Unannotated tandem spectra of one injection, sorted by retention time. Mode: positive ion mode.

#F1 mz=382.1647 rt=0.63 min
(84.9597 : 10)
(138.0217 : 7)
(156.0326 : 11)
(174.0439 : 5)
(184.0279 : 92)
(185.0321 : 6)
(202.0382 : 100)
(203.0408 : 8)
(220.0482 : 36)
(283.0959 : 17)
(301.1046 : 4)

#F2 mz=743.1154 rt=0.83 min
(105.0713 : 14)
(122.0957 : 20)
(622.0303 : 100)
(623.0298 : 15)
(644.0122 : 10)

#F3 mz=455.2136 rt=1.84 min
(116.0714 : 7)
(195.0756 : 73)
(196.0827 : 9)
(223.0380 : 5)
(223.0711 : 100)
(224.0741 : 14)
(225.0764 : 4)
(294.1441 : 11)
(322.1432 : 4)

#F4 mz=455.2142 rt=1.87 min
(116.0696 : 16)
(195.0757 : 77)
(196.0795 : 12)
(223.0704 : 100)
(224.0747 : 12)
(294.1421 : 12)
(322.1402 : 7)

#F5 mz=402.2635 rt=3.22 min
(70.0656 : 14)
(86.0959 : 9)
(110.0709 : 9)
(115.9593 : 8)
(119.0796 : 6)
(120.0814 : 9)
(128.0708 : 11)
(129.1021 : 18)
(130.0670 : 6)
(136.0756 : 7)
(141.1012 : 6)
(143.1192 : 7)
(159.0902 : 7)
(187.1441 : 8)
(201.1176 : 6)
(227.0986 : 11)
(340.1823 : 6)
(402.2628 : 100)

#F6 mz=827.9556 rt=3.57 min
(72.0831 : 6)
(117.1014 : 10)
(155.0817 : 6)
(185.1610 : 6)
(199.1065 : 6)
(211.1093 : 9)
(213.1590 : 6)
(228.1340 : 100)
(229.1345 : 11)
(299.1319 : 6)
(341.2186 : 42)
(342.2122 : 7)
(428.1386 : 7)
(430.2340 : 30)
(431.2247 : 11)
(470.2594 : 7)
(558.3281 : 24)
(827.9434 : 8)

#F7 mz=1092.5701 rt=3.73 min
(428.2460 : 7)
(482.2288 : 7)
(500.2429 : 6)
(539.2567 : 8)
(557.2688 : 12)
(593.3296 : 11)
(642.3549 : 9)
(652.3408 : 17)
(670.3555 : 25)
(721.3896 : 6)
(810.4052 : 6)
(828.4231 : 14)
(909.4777 : 16)
(927.4933 : 20)
(928.4957 : 9)
(1074.5735 : 6)
(1075.5574 : 6)
(1092.5688 : 100)

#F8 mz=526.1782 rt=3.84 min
(369.1743 : 7)
(387.1841 : 9)
(405.1952 : 5)
(423.2003 : 4)
(485.1528 : 51)
(486.1545 : 15)
(487.1554 : 5)
(503.1630 : 100)
(504.1672 : 22)
(505.1573 : 6)
(521.1733 : 6)

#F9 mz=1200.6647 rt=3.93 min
(211.1475 : 13)
(212.1065 : 12)
(257.1586 : 10)
(285.1561 : 20)
(313.1531 : 9)
(374.2076 : 32)
(412.2172 : 9)
(543.3155 : 100)
(544.3134 : 36)
(658.3550 : 42)
(659.3576 : 21)
(706.3812 : 22)
(707.3853 : 12)
(785.4210 : 8)
(916.5170 : 64)
(917.5208 : 37)
(1069.5533 : 8)
(1200.6630 : 69)

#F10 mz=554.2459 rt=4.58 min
(126.0225 : 2)
(279.1550 : 2)
(301.1046 : 1)
(355.2621 : 3)
(484.2538 : 2)
(500.2205 : 4)
(518.2253 : 3)
(536.2307 : 11)
(537.2352 : 4)
(538.2290 : 3)
(538.2817 : 3)
(551.3051 : 2)
(551.3653 : 4)
(554.2454 : 100)

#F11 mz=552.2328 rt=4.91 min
(337.2484 : 11)
(393.2109 : 15)
(395.2250 : 71)
(396.2316 : 34)
(411.2247 : 12)
(413.2390 : 100)
(414.2437 : 31)
(429.2419 : 12)
(431.2480 : 47)
(432.2542 : 15)
(491.1828 : 11)
(493.1954 : 91)
(494.1963 : 34)
(511.2047 : 62)
(512.2098 : 24)
(513.2083 : 14)
(527.1931 : 12)
(549.3437 : 16)

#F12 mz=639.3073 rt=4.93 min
(209.1334 : 11)
(289.1554 : 8)
(301.1577 : 85)
(302.1599 : 12)
(303.1370 : 11)
(328.1407 : 15)
(329.1529 : 19)
(401.1754 : 19)
(413.1739 : 19)
(429.1679 : 100)
(430.1731 : 29)
(431.1828 : 87)
(432.1902 : 23)
(516.2374 : 64)
(517.2341 : 18)
(591.2855 : 11)
(592.2839 : 12)
(639.3044 : 36)

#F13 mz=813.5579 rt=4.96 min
(245.1547 : 10)
(271.1713 : 16)
(272.1734 : 4)
(317.2282 : 6)
(335.2390 : 29)
(336.2417 : 7)
(353.2499 : 100)
(354.2534 : 27)
(355.2581 : 4)
(371.2605 : 45)
(372.2646 : 12)
(389.2712 : 42)
(390.2742 : 11)

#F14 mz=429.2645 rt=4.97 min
(133.0998 : 2)
(145.1015 : 2)
(175.1109 : 2)
(185.1334 : 2)
(225.1662 : 3)
(245.1504 : 2)
(251.0965 : 2)
(311.2020 : 2)
(335.2371 : 5)
(336.2466 : 2)
(353.2496 : 13)
(354.2550 : 6)
(355.2570 : 2)
(371.2600 : 3)
(372.2607 : 2)
(409.2061 : 7)
(427.2453 : 27)
(429.2633 : 100)

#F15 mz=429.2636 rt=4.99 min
(133.1009 : 3)
(144.1061 : 2)
(285.1571 : 2)
(319.1989 : 2)
(353.2488 : 4)
(413.3182 : 2)
(427.2486 : 21)
(429.2639 : 100)

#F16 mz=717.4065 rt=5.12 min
(91.0386 : 5)
(145.0476 : 10)
(163.0591 : 12)
(215.1787 : 4)
(275.1971 : 4)
(339.2686 : 5)
(357.2786 : 100)
(358.2819 : 28)

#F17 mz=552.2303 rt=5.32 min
(357.2810 : 10)
(395.2259 : 68)
(396.2299 : 19)
(413.2366 : 100)
(414.2398 : 22)
(431.2487 : 36)
(449.2577 : 8)
(493.1933 : 79)
(494.1990 : 15)
(495.1935 : 10)
(511.2040 : 95)
(512.2089 : 27)
(513.1996 : 9)
(529.2130 : 88)
(530.2164 : 24)
(531.2155 : 7)
(547.2235 : 20)
(548.2289 : 7)

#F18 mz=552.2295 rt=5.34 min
(331.0493 : 9)
(395.2239 : 76)
(396.2295 : 22)
(413.2369 : 100)
(414.2398 : 30)
(431.2503 : 29)
(432.2491 : 16)
(493.1937 : 81)
(494.1983 : 26)
(495.1933 : 7)
(511.2034 : 77)
(512.2026 : 31)
(513.2056 : 11)
(529.2147 : 92)
(530.2150 : 20)
(547.2262 : 17)
(548.2305 : 9)
(550.3826 : 8)

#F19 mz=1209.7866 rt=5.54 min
(819.5092 : 100)
(820.5132 : 51)
(821.5167 : 16)

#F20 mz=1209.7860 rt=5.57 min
(413.2646 : 4)
(435.2383 : 4)
(817.4932 : 20)
(818.5042 : 7)
(819.5071 : 100)
(820.5087 : 54)
(821.5169 : 18)
(822.5267 : 14)
(823.5127 : 4)

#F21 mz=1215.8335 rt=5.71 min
(435.2480 : 19)
(436.2505 : 6)
(819.5093 : 73)
(820.5124 : 76)
(821.5208 : 100)
(822.5258 : 45)
(823.5300 : 20)
(824.5211 : 7)
(825.5251 : 19)
(826.5260 : 11)
(837.5204 : 4)
(838.5256 : 4)

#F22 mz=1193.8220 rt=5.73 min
(413.2664 : 100)
(414.2696 : 26)
(415.2730 : 4)
(605.3962 : 9)
(605.8981 : 7)
(803.5441 : 15)
(804.5469 : 8)

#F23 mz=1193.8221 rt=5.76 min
(413.2662 : 100)
(414.2700 : 26)
(415.2732 : 4)
(803.5430 : 14)
(804.5471 : 7)

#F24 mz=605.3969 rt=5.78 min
(325.2529 : 17)
(353.2478 : 10)
(371.2569 : 17)
(400.2450 : 7)
(408.2412 : 66)
(408.7439 : 39)
(409.2458 : 20)
(409.7496 : 6)
(417.2474 : 30)
(417.7491 : 17)
(418.2533 : 9)
(426.2523 : 100)
(426.7544 : 53)
(427.2169 : 22)
(427.2549 : 18)
(428.2189 : 6)
(445.2267 : 35)
(446.2303 : 10)

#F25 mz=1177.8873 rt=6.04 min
(339.2681 : 8)
(357.2789 : 100)
(358.2820 : 36)
(359.2853 : 4)
(375.2891 : 26)
(376.2924 : 7)
(767.5826 : 4)
(785.5929 : 23)
(786.5963 : 13)

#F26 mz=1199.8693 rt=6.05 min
(413.2667 : 10)
(415.2819 : 100)
(416.2854 : 26)
(417.2884 : 4)
(433.2925 : 13)
(807.5750 : 19)
(808.5786 : 10)

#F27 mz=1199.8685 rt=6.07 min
(413.2662 : 100)
(414.2699 : 30)
(415.2817 : 98)
(416.2857 : 26)
(417.2886 : 4)
(433.2931 : 13)
(807.5742 : 16)
(808.5790 : 8)

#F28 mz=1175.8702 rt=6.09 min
(339.2680 : 6)
(355.2630 : 13)
(357.2785 : 100)
(358.2820 : 26)
(373.2736 : 19)
(374.2763 : 5)
(375.2888 : 15)
(376.2922 : 4)
(783.5772 : 8)
(784.5812 : 5)
(785.5922 : 6)

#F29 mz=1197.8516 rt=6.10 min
(410.2583 : 4)
(410.7608 : 5)
(413.2656 : 100)
(414.2694 : 29)
(415.2800 : 20)
(416.2835 : 5)

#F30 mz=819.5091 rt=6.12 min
(413.2682 : 4)
(429.2312 : 56)
(430.2345 : 13)
(447.2420 : 100)
(448.2428 : 25)
(449.2500 : 8)
(465.2534 : 22)
(625.3687 : 6)
(819.5093 : 81)

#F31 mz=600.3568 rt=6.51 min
(559.3298 : 30)
(560.3283 : 10)
(561.3415 : 6)
(577.3405 : 100)
(578.3483 : 31)
(579.3599 : 6)
(585.3080 : 4)
(595.3559 : 35)
(596.3516 : 16)

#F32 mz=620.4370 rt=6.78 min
(289.9436 : 8)
(292.9212 : 4)
(329.9605 : 4)
(331.9528 : 12)
(351.9572 : 7)
(352.9452 : 5)
(353.9578 : 5)
(393.9704 : 18)
(413.9794 : 13)
(415.9715 : 9)
(455.9876 : 17)
(457.9814 : 6)
(475.9948 : 16)
(477.9885 : 36)
(540.0067 : 100)
(541.0080 : 10)
(558.0160 : 30)
(559.0220 : 5)

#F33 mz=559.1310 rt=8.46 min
(223.0640 : 5)
(224.0659 : 3)
(225.0586 : 8)
(227.0372 : 4)
(267.0033 : 2)
(281.0540 : 2)
(282.0556 : 4)
(285.0076 : 2)
(286.0080 : 2)
(287.0056 : 3)
(288.0070 : 2)
(299.0549 : 4)
(301.0626 : 5)
(356.0715 : 3)
(357.0683 : 5)
(358.0677 : 4)
(373.0992 : 2)
(559.1302 : 100)

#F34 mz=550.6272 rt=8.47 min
(199.1280 : 4)
(223.0633 : 29)
(224.0599 : 3)
(225.0423 : 17)
(226.0453 : 2)
(266.9979 : 7)
(281.0544 : 6)
(282.0502 : 4)
(285.0081 : 19)
(286.0080 : 3)
(298.3522 : 3)
(299.0601 : 22)
(311.2939 : 4)
(355.0681 : 32)
(356.0702 : 6)
(359.0218 : 2)
(371.1017 : 7)
(550.6284 : 100)

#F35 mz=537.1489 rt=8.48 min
(73.0473 : 10)
(149.0470 : 10)
(207.0306 : 27)
(223.0629 : 53)
(224.0639 : 15)
(225.0450 : 27)
(266.9992 : 27)
(281.0519 : 18)
(282.2816 : 22)
(285.0098 : 72)
(286.0097 : 14)
(299.0607 : 44)
(300.0629 : 13)
(355.0692 : 100)
(356.0699 : 22)
(357.0681 : 20)
(371.1008 : 26)
(497.2796 : 30)

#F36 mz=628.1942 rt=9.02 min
(223.0622 : 46)
(224.0649 : 11)
(225.0437 : 19)
(266.9983 : 14)
(281.0517 : 18)
(285.0086 : 31)
(286.0096 : 8)
(299.0619 : 40)
(300.0617 : 7)
(341.0178 : 9)
(355.0688 : 100)
(356.0692 : 43)
(357.0662 : 23)
(359.0289 : 22)
(371.1016 : 21)
(372.1024 : 8)
(373.0851 : 8)
(429.0871 : 9)

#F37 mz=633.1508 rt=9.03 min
(167.0548 : 2)
(223.0642 : 5)
(224.0624 : 3)
(225.0477 : 4)
(283.0518 : 4)
(285.0079 : 3)
(286.0097 : 2)
(287.0086 : 4)
(299.0636 : 4)
(300.0662 : 4)
(301.0602 : 2)
(355.0715 : 7)
(356.0707 : 7)
(357.0670 : 12)
(359.0289 : 2)
(361.0301 : 3)
(373.0992 : 4)
(633.1490 : 100)

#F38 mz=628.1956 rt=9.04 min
(149.0424 : 8)
(223.0629 : 52)
(225.0437 : 26)
(226.0434 : 8)
(266.9991 : 12)
(281.0513 : 20)
(282.0519 : 8)
(285.0089 : 31)
(297.0816 : 8)
(299.0612 : 45)
(300.0628 : 8)
(341.0187 : 10)
(355.0703 : 100)
(356.0715 : 37)
(357.0677 : 21)
(359.0271 : 17)
(371.1004 : 17)
(429.0885 : 9)

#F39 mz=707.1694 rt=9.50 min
(223.0624 : 5)
(225.0610 : 4)
(281.0502 : 2)
(285.0118 : 3)
(287.0056 : 2)
(299.0619 : 5)
(300.0637 : 3)
(301.0596 : 3)
(355.0677 : 6)
(356.0714 : 6)
(357.0678 : 9)
(358.0667 : 4)
(359.0306 : 2)
(361.0245 : 3)
(372.0936 : 2)
(373.0954 : 2)
(431.0874 : 3)
(707.1698 : 100)

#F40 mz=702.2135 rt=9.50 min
(149.0438 : 10)
(223.0633 : 42)
(225.0434 : 16)
(266.9996 : 15)
(281.0514 : 24)
(285.0092 : 28)
(286.0092 : 8)
(299.0609 : 34)
(341.0171 : 19)
(355.0699 : 100)
(356.0689 : 36)
(357.0699 : 20)
(359.0276 : 31)
(360.0297 : 14)
(371.1016 : 23)
(429.0871 : 22)
(430.0887 : 12)
(445.1192 : 9)

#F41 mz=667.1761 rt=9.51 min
(149.0452 : 26)
(167.0560 : 23)
(221.0825 : 19)
(225.0419 : 31)
(239.0954 : 22)
(281.0523 : 13)
(285.0081 : 23)
(299.0625 : 23)
(311.2935 : 41)
(341.0169 : 53)
(342.0153 : 14)
(343.0146 : 17)
(355.0686 : 36)
(359.0272 : 100)
(360.0279 : 32)
(361.0230 : 24)
(429.0871 : 30)
(430.0901 : 12)

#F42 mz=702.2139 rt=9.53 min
(149.0446 : 8)
(223.0624 : 34)
(225.0425 : 13)
(267.0005 : 11)
(281.0513 : 19)
(285.0079 : 22)
(297.0829 : 9)
(299.0607 : 38)
(300.0629 : 8)
(341.0202 : 12)
(355.0692 : 100)
(356.0718 : 31)
(357.0654 : 17)
(359.0287 : 27)
(360.0278 : 12)
(371.1003 : 24)
(372.1017 : 9)
(429.0867 : 21)

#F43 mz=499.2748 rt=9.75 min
(80.9488 : 5)
(184.8911 : 8)
(284.8159 : 5)
(497.3852 : 10)
(499.2760 : 100)

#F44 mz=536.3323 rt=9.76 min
(147.1159 : 12)
(253.0429 : 75)
(254.0464 : 5)
(281.2954 : 9)
(282.2794 : 59)
(283.2831 : 16)
(299.3031 : 14)
(309.1055 : 85)
(310.1103 : 22)
(327.1159 : 4)
(365.1680 : 100)
(366.1708 : 28)
(367.1699 : 6)
(383.1789 : 13)
(421.2301 : 21)
(499.2771 : 41)
(500.2756 : 5)

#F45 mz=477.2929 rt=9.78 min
(80.9488 : 10)
(133.1027 : 6)
(147.1152 : 18)
(148.1228 : 5)
(251.0489 : 12)
(253.0418 : 100)
(254.0493 : 17)
(271.0531 : 12)
(307.1095 : 17)
(308.1098 : 5)
(309.1042 : 44)
(310.1098 : 9)
(363.1774 : 7)
(365.1694 : 31)
(366.1693 : 14)
(461.2654 : 6)

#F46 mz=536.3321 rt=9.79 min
(253.0407 : 36)
(254.0422 : 5)
(256.2586 : 4)
(281.2922 : 15)
(282.2786 : 100)
(283.2852 : 19)
(299.3035 : 21)
(307.1103 : 5)
(309.1045 : 35)
(310.1104 : 5)
(327.1181 : 6)
(363.1777 : 6)
(363.7926 : 5)
(365.1673 : 60)
(366.1681 : 12)
(408.7958 : 5)
(421.2269 : 9)
(499.2776 : 13)

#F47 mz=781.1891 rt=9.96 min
(223.0629 : 5)
(281.0501 : 5)
(285.0100 : 5)
(299.0612 : 8)
(300.0633 : 4)
(301.0592 : 3)
(355.0687 : 14)
(356.0696 : 12)
(357.0667 : 18)
(358.0672 : 4)
(359.0290 : 4)
(360.0274 : 4)
(361.0252 : 4)
(371.1012 : 4)
(372.1020 : 4)
(373.0986 : 4)
(431.0886 : 4)
(781.1887 : 100)

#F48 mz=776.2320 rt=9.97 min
(149.0452 : 8)
(223.0630 : 34)
(225.0435 : 9)
(266.9968 : 9)
(281.0505 : 18)
(285.0093 : 20)
(297.0812 : 11)
(299.0616 : 38)
(300.0626 : 12)
(341.0167 : 15)
(355.0694 : 100)
(356.0709 : 34)
(357.0674 : 23)
(359.0279 : 32)
(360.0287 : 10)
(371.1007 : 31)
(372.1022 : 12)
(429.0901 : 28)

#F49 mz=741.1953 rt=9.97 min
(147.0651 : 17)
(149.0446 : 36)
(167.0546 : 23)
(221.0840 : 20)
(225.0431 : 25)
(239.0947 : 28)
(281.0505 : 57)
(282.0529 : 15)
(299.0609 : 100)
(300.0618 : 27)
(301.0607 : 15)
(341.0171 : 27)
(344.9743 : 15)
(355.0685 : 22)
(359.0279 : 54)
(360.0281 : 18)
(415.0363 : 27)
(416.0373 : 14)

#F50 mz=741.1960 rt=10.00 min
(147.0651 : 24)
(149.0449 : 40)
(167.0558 : 17)
(221.0851 : 25)
(225.0412 : 27)
(239.0942 : 28)
(281.0493 : 41)
(299.0613 : 100)
(300.0618 : 27)
(301.0579 : 21)
(341.0178 : 26)
(344.9746 : 11)
(355.0663 : 20)
(359.0268 : 56)
(360.0272 : 13)
(415.0363 : 34)
(416.0393 : 17)
(503.1073 : 12)

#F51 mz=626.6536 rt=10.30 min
(190.9027 : 5)
(351.9620 : 5)
(355.0701 : 5)
(414.9862 : 4)
(478.9929 : 6)
(541.0099 : 16)
(542.0236 : 9)
(543.0214 : 4)
(559.0217 : 4)
(622.0184 : 5)
(623.0322 : 100)
(623.9735 : 6)
(624.0341 : 73)
(625.0363 : 7)

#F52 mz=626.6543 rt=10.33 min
(190.8975 : 5)
(331.9563 : 4)
(477.9858 : 8)
(478.9902 : 5)
(540.0051 : 7)
(541.0112 : 15)
(542.0145 : 5)
(559.0187 : 6)
(622.0323 : 6)
(623.0342 : 100)
(624.0338 : 76)
(625.0364 : 15)

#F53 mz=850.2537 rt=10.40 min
(223.0645 : 21)
(281.0510 : 14)
(285.0103 : 14)
(297.0808 : 9)
(299.0620 : 34)
(300.0607 : 10)
(341.0172 : 14)
(355.0690 : 100)
(356.0696 : 36)
(357.0662 : 22)
(359.0275 : 31)
(360.0295 : 8)
(371.1014 : 37)
(372.1026 : 16)
(373.0955 : 9)
(429.0898 : 27)
(430.0879 : 10)
(445.1182 : 15)

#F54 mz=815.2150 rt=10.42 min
(147.0640 : 11)
(149.0437 : 12)
(167.0541 : 11)
(221.0843 : 24)
(225.0420 : 11)
(239.0940 : 35)
(240.0950 : 9)
(281.0492 : 24)
(285.0111 : 20)
(299.0610 : 49)
(300.0608 : 14)
(341.0162 : 16)
(355.0695 : 100)
(356.0699 : 35)
(357.0695 : 25)
(359.0277 : 19)
(415.0370 : 13)
(429.0896 : 11)

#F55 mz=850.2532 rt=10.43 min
(149.0445 : 8)
(223.0626 : 23)
(281.0506 : 14)
(285.0099 : 15)
(297.0822 : 9)
(299.0612 : 32)
(341.0177 : 15)
(355.0699 : 100)
(356.0704 : 31)
(357.0690 : 18)
(359.0272 : 27)
(360.0302 : 10)
(371.1002 : 36)
(372.1017 : 13)
(373.0939 : 8)
(429.0863 : 20)
(430.0898 : 9)
(445.1207 : 11)

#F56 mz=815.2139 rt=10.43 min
(149.0446 : 17)
(167.0540 : 11)
(221.0833 : 24)
(225.0439 : 16)
(239.0947 : 36)
(266.9986 : 12)
(281.0496 : 27)
(285.0101 : 19)
(299.0608 : 58)
(300.0616 : 13)
(301.0575 : 9)
(341.0176 : 10)
(355.0705 : 100)
(356.0704 : 40)
(357.0679 : 21)
(359.0271 : 19)
(360.0271 : 12)
(415.0359 : 14)

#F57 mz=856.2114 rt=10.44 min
(223.0638 : 10)
(299.0629 : 10)
(300.0645 : 8)
(301.0595 : 13)
(342.0187 : 7)
(355.0701 : 36)
(356.0699 : 26)
(357.0682 : 41)
(358.0687 : 16)
(359.0285 : 14)
(361.0262 : 7)
(371.1021 : 12)
(372.0970 : 10)
(373.0998 : 14)
(430.0859 : 8)
(431.0892 : 10)
(432.0895 : 7)
(856.2075 : 100)

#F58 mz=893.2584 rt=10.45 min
(149.0444 : 9)
(167.0556 : 10)
(223.0614 : 17)
(224.0643 : 8)
(225.0412 : 7)
(239.0954 : 10)
(281.0515 : 13)
(285.0104 : 13)
(299.0592 : 25)
(341.0188 : 12)
(355.0697 : 100)
(356.0699 : 37)
(357.0643 : 14)
(359.0274 : 24)
(371.1017 : 17)
(373.0912 : 8)
(429.0892 : 20)
(430.0844 : 8)

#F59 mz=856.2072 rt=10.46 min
(73.0481 : 10)
(190.9014 : 10)
(223.0661 : 12)
(281.0501 : 11)
(285.0086 : 16)
(300.0605 : 12)
(301.0585 : 19)
(355.0712 : 36)
(356.0714 : 31)
(357.0648 : 31)
(358.0666 : 15)
(359.0329 : 10)
(361.0297 : 12)
(371.1017 : 14)
(373.0986 : 20)
(374.1025 : 12)
(431.0874 : 12)
(856.2079 : 100)

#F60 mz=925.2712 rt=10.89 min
(223.0628 : 21)
(281.0503 : 15)
(285.0080 : 11)
(297.0807 : 8)
(299.0617 : 24)
(341.0172 : 13)
(355.0696 : 100)
(356.0700 : 38)
(357.0688 : 24)
(359.0283 : 28)
(360.0284 : 9)
(371.1005 : 45)
(372.1014 : 15)
(373.0977 : 11)
(429.0883 : 32)
(430.0898 : 16)
(431.0859 : 8)
(445.1195 : 16)

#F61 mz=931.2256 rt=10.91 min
(223.0637 : 14)
(281.0505 : 12)
(301.0639 : 16)
(341.0164 : 16)
(355.0701 : 52)
(356.0710 : 54)
(357.0692 : 50)
(358.0699 : 49)
(359.0647 : 21)
(361.0210 : 31)
(371.1004 : 19)
(372.1005 : 19)
(373.0991 : 26)
(374.1043 : 16)
(430.0898 : 13)
(431.0843 : 24)
(929.2334 : 100)
(931.2238 : 70)

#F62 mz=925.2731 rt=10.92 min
(223.0630 : 17)
(281.0517 : 12)
(285.0081 : 12)
(299.0618 : 26)
(341.0195 : 16)
(355.0695 : 100)
(356.0698 : 37)
(357.0673 : 17)
(359.0280 : 28)
(360.0282 : 10)
(361.0255 : 8)
(371.1007 : 39)
(372.1012 : 17)
(373.0959 : 11)
(429.0884 : 31)
(430.0876 : 14)
(431.0874 : 9)
(445.1204 : 16)

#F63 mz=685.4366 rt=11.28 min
(685.4370 : 100)

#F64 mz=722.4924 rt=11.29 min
(495.2688 : 10)
(551.3301 : 13)
(552.3300 : 5)
(607.3899 : 14)
(608.3925 : 6)
(663.4518 : 7)
(685.4368 : 100)
(686.4389 : 30)

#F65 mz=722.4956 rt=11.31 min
(495.2651 : 10)
(551.3298 : 8)
(552.3334 : 5)
(607.3888 : 11)
(608.3936 : 4)
(663.4548 : 8)
(664.4545 : 4)
(685.4374 : 100)
(686.4385 : 27)

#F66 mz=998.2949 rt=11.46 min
(167.0571 : 8)
(223.0652 : 9)
(239.0911 : 9)
(281.0493 : 12)
(285.0105 : 9)
(297.0797 : 10)
(299.0623 : 26)
(341.0178 : 14)
(355.0697 : 100)
(356.0721 : 30)
(357.0666 : 22)
(359.0271 : 17)
(371.1014 : 40)
(372.1009 : 11)
(429.0887 : 27)
(430.0884 : 17)
(431.0869 : 10)
(445.1199 : 15)

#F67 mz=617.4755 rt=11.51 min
(415.9707 : 4)
(455.9936 : 7)
(457.9865 : 5)
(475.9908 : 8)
(477.9852 : 12)
(540.0058 : 20)
(558.0144 : 12)
(559.5184 : 100)
(560.5208 : 41)
(561.5194 : 5)
(615.5818 : 9)

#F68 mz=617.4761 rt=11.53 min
(393.9739 : 5)
(477.9866 : 10)
(540.0062 : 23)
(558.0225 : 4)
(559.5190 : 100)
(560.5200 : 37)
(561.5186 : 6)
(615.5804 : 7)

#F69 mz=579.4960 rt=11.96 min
(371.1518 : 5)
(579.4944 : 100)

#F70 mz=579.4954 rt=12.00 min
(576.4153 : 5)
(577.3151 : 4)
(579.4955 : 100)

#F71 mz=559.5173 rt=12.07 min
(90.9760 : 4)
(107.9643 : 4)
(158.9618 : 4)
(184.8833 : 5)
(184.9807 : 5)
(216.9176 : 5)
(242.8466 : 6)
(559.5201 : 100)

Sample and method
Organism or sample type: Acinonyx jubatus
Instrument: maXis
Study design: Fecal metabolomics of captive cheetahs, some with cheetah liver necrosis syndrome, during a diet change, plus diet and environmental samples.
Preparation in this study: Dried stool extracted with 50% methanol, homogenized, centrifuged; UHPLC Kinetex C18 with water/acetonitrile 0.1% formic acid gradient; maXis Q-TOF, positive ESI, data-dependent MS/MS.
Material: feces
Health: healthy
Time: day 12 of diet change
Title: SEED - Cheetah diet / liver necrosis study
